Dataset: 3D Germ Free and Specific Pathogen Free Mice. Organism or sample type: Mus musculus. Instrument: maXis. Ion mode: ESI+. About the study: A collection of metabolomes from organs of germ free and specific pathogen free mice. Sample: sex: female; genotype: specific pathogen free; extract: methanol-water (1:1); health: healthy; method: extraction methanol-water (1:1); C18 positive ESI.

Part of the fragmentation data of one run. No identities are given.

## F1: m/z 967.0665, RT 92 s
**Large [>40%]** 922.0062
**Medium [10-40%]** 135.0040; 478.3149; 590.6318; 923.0124
**Small [<10%]** 459.7652; 646.6656; 662.9274; 680.7648; 738.7313; 740.0177; 810.2248; 812.5124; 858.5154; 907.2394; 922.1147; 922.1863; 923.1695

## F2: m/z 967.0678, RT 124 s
**Large [>40%]** 922.0037
**Medium [10-40%]** 249.0577; 286.1542; 586.7303; 763.4862; 835.5657; 843.4160; 923.0027
**Small [<10%]** 114.9653; 308.1142; 352.1046; 680.9000; 690.9166; 705.4077; 843.0812; 872.3987; 922.1348; 925.0110

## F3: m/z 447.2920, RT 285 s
**Large [>40%]** 447.2932
**Medium [10-40%]** 100.0571; 107.0648; 110.0823; 114.0739; 120.0861; 144.0873; 149.0128; 168.1840; 181.1005; 187.1149; 209.1276; 211.1455; 271.1012; 308.1487; 339.2470; 390.1369; 411.2400

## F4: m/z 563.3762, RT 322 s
**Large [>40%]** 563.3762
**Medium [10-40%]** 64.0526; 145.1080; 152.1520; 174.0944; 180.1029; 197.1403; 267.9488; 271.1798; 286.1855; 297.0735; 319.1354; 322.1788; 376.2537; 423.2096; 446.1636; 451.4825; 524.3281

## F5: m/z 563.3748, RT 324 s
**Large [>40%]** 563.3766
**Medium [10-40%]** 115.1102; 117.0869; 121.1063; 149.0177; 181.2076; 183.1162; 195.0832; 217.1024; 231.0983; 297.7866; 344.0751; 365.1891; 409.2712; 447.1845; 460.0804; 559.8166; 561.3321

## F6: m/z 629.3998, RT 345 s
**Large [>40%]** 629.4000
**Medium [10-40%]** 81.0810; 86.1068; 123.0830; 129.0661; 130.0888; 145.1464; 173.0549; 183.1233; 189.1216; 192.0634; 239.9694; 242.1112; 282.7981; 305.0825; 314.0743; 496.3101; 567.2587

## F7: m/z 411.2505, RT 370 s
**Large [>40%]** 119.0908; 411.2496
**Small [<10%]** 103.0677; 113.0087; 117.0762; 135.0861; 137.0952; 159.1197; 160.1243; 163.0832; 187.1095; 195.0333; 196.1202; 199.0736; 211.1427; 231.1165; 291.1454; 301.1566

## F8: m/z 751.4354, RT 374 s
**Large [>40%]** 437.1917
**Medium [10-40%]** 129.0682; 173.1352; 185.1352; 195.1053; 215.9381; 217.1345; 228.1944; 263.9065; 298.0369; 326.1441; 337.1980; 395.2498; 438.1922; 469.1852; 632.3684; 707.0336
**Small [<10%]** 531.2784

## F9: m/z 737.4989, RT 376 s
**Large [>40%]** 737.5034
**Medium [10-40%]** 201.1290; 231.0590; 437.1861; 438.1425
**Small [<10%]** 128.1080; 164.9414; 176.1276; 251.0881; 271.0685; 311.2586; 479.2019; 482.2135; 557.9509; 565.1250; 579.3618; 614.8116; 644.2612

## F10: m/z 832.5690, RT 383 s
**Large [>40%]** 299.2592; 440.2776
**Medium [10-40%]** 379.2213; 422.2654; 437.1967; 441.2796
**Small [<10%]** 86.1031; 155.0094; 269.2669; 300.2617; 331.1535; 357.2805; 423.2749; 436.2549; 438.1939; 440.3569; 441.2125; 442.2749

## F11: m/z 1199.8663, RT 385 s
**Large [>40%]** 415.2830; 807.5740; 808.5765
**Medium [10-40%]** 416.2823; 417.2890; 433.2878; 809.5850
**Small [<10%]** 208.8011; 350.4169; 353.7850; 381.7337; 411.2686; 415.4475; 494.3458; 573.8111; 810.4457; 810.5805; 1008.8356

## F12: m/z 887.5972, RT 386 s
**Large [>40%]** 413.2603; 495.3090; 496.3096
**Medium [10-40%]** 86.1031; 185.1407; 254.1590; 357.2758; 358.2809; 415.1393; 415.2746; 424.1671; 486.2793; 493.2491; 494.3229; 494.9201; 497.3178; 548.3110; 821.4266

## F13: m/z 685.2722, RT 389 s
**Large [>40%]** 349.0038; 685.2740
**Medium [10-40%]** 176.9993; 195.0066; 213.0852; 235.1257; 256.9664; 295.1546; 322.2788; 330.9948; 338.2753; 355.3082; 423.0433; 474.1979; 513.2582; 531.2645; 532.2618; 667.2573

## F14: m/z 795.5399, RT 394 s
**Large [>40%]** 795.5394
**Medium [10-40%]** 86.1068; 207.1155; 246.9882; 303.1134; 320.1804; 330.1810; 423.1770; 439.2168; 443.2336; 457.2409; 475.4801; 489.2275; 493.2500; 515.2350; 603.1760; 730.9929; 793.2603

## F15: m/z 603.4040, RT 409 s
**Large [>40%]** 603.4076
**Medium [10-40%]** 104.1124; 136.0800; 139.1157; 141.0709; 142.9586; 242.2811; 259.1011; 262.1078; 318.2022; 319.2171; 321.2055; 323.2430; 455.2664; 459.2450; 505.0096; 517.2784; 526.3601

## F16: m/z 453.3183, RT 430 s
**Large [>40%]** 453.3159
**Medium [10-40%]** 115.0435; 121.1063; 159.1179; 207.1299; 213.0940; 246.9868; 280.3037; 281.3041; 304.9505; 353.2617; 451.3772
**Small [<10%]** 149.1342; 161.1472; 172.1226; 185.8609; 191.1461; 228.9881

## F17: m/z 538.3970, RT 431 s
**Large [>40%]** 90.9879; 108.0978; 131.0768; 140.0717; 155.0170; 184.0822; 196.0090; 197.0260; 242.2849; 326.0835; 334.9735; 365.1905; 385.8186; 397.3753; 405.6842; 409.0865; 425.2243; 524.3284

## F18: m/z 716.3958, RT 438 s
**Large [>40%]** 138.0614; 168.0706; 186.0814; 204.0905; 341.3076
**Medium [10-40%]** 112.1526; 139.0592; 144.0701; 168.9688; 183.1422; 187.0787; 205.0941; 205.1323; 293.2014; 361.2308; 371.1753; 406.1931; 416.4734

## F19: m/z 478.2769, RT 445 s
**Large [>40%]** 341.3023
**Medium [10-40%]** 101.0358; 310.3084; 310.3475; 341.3435; 478.2747
**Small [<10%]** 89.0680; 120.0891; 124.0197; 161.1344; 164.9415; 165.0768; 181.1300; 199.1465; 306.3120; 332.2430; 405.2877; 475.2243

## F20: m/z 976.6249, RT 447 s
**Large [>40%]** 341.3074; 482.3213
**Medium [10-40%]** 332.1452; 342.3078; 342.3848; 387.1979; 421.2760; 457.2239; 464.3092; 478.3296; 479.3761; 482.4275; 483.3292; 483.4017; 485.1339; 504.2193; 537.3923; 539.2651

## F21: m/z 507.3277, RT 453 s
**Large [>40%]** 507.3253
**Medium [10-40%]** 148.1189; 229.1414; 234.9459; 273.1705; 338.3081; 465.3282; 466.3332
**Small [<10%]** 138.0675; 170.0971; 184.1198; 189.1161; 221.1306; 267.1199; 368.3201; 391.2491; 459.2964; 486.3301

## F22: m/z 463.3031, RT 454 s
**Large [>40%]** 463.3009
**Medium [10-40%]** 91.0618; 106.0861; 131.0655; 149.0397; 155.0170; 161.1346; 163.1467; 172.0913; 234.1636; 242.1947; 286.1473; 288.1178; 348.7221; 353.1758; 355.2147; 402.2882; 419.2526

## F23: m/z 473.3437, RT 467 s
**Large [>40%]** 473.3436
**Medium [10-40%]** 95.0962; 107.1205; 133.1066; 149.1367; 156.1128; 159.1198; 161.1341; 173.1019; 187.0824; 187.1514; 199.1485; 201.1602; 203.1812; 219.1754; 247.1352; 268.9163; 453.3383

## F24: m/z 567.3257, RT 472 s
**Large [>40%]** 131.0781; 339.2865; 340.2906
**Medium [10-40%]** 107.0937; 109.1065; 132.0775; 135.1033; 155.0130; 163.1060; 211.0358; 219.0456; 291.2280; 299.2428; 309.2979; 339.3425; 341.2948; 436.1726; 532.3175

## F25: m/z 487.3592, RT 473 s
**Large [>40%]** 487.3610
**Medium [10-40%]** 120.1087; 177.0918; 191.1140; 218.1346; 259.2387; 289.1780; 301.1404; 343.2312; 406.3929
**Small [<10%]** 155.0094; 162.0491; 171.0004; 233.1486; 327.1430; 400.0344; 452.1881; 459.7393

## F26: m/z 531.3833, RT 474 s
**Large [>40%]** 531.3848
**Medium [10-40%]** 115.0280; 129.0570; 143.0206; 146.0866; 148.1247; 161.0285; 180.8867; 197.1431; 289.1104; 289.2152; 329.2358; 337.1780; 365.1937; 385.2602; 395.2461; 398.2235; 494.3233

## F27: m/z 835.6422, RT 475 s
**Large [>40%]** 537.3925
**Medium [10-40%]** 538.3948; 539.3967
**Small [<10%]** 165.0768; 184.0781; 208.1008; 245.0832; 321.2342; 413.2906; 419.1018; 422.1472; 441.3286; 443.3007; 461.2581; 537.1507; 540.3999; 549.2891; 595.2592

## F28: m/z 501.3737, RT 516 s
**Large [>40%]** 501.3741
**Small [<10%]** 87.0500; 105.0772; 107.0567; 120.9730; 123.9158; 149.1429; 195.0630; 229.0904; 314.2223; 336.2408; 376.3466; 385.2449; 386.2231; 423.9873; 433.0689; 454.3850; 499.3583

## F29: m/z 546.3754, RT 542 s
**Large [>40%]** 546.3745
**Medium [10-40%]** 189.1319; 225.0777; 434.2510; 543.2850
**Small [<10%]** 108.0483; 151.0827; 207.0615; 258.1520; 279.1964; 322.1581; 325.1118; 378.2288; 415.8897; 434.2916; 435.2540; 543.3766; 544.3571

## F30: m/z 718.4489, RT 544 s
**Large [>40%]** 718.4504
**Medium [10-40%]** 377.3047; 486.2765; 537.3889; 546.2985; 658.4298; 659.4380; 715.4478; 716.4426
**Small [<10%]** 117.0935; 130.0798; 151.0362; 162.9107; 320.2304; 340.0827; 379.2889; 469.1644; 547.3031
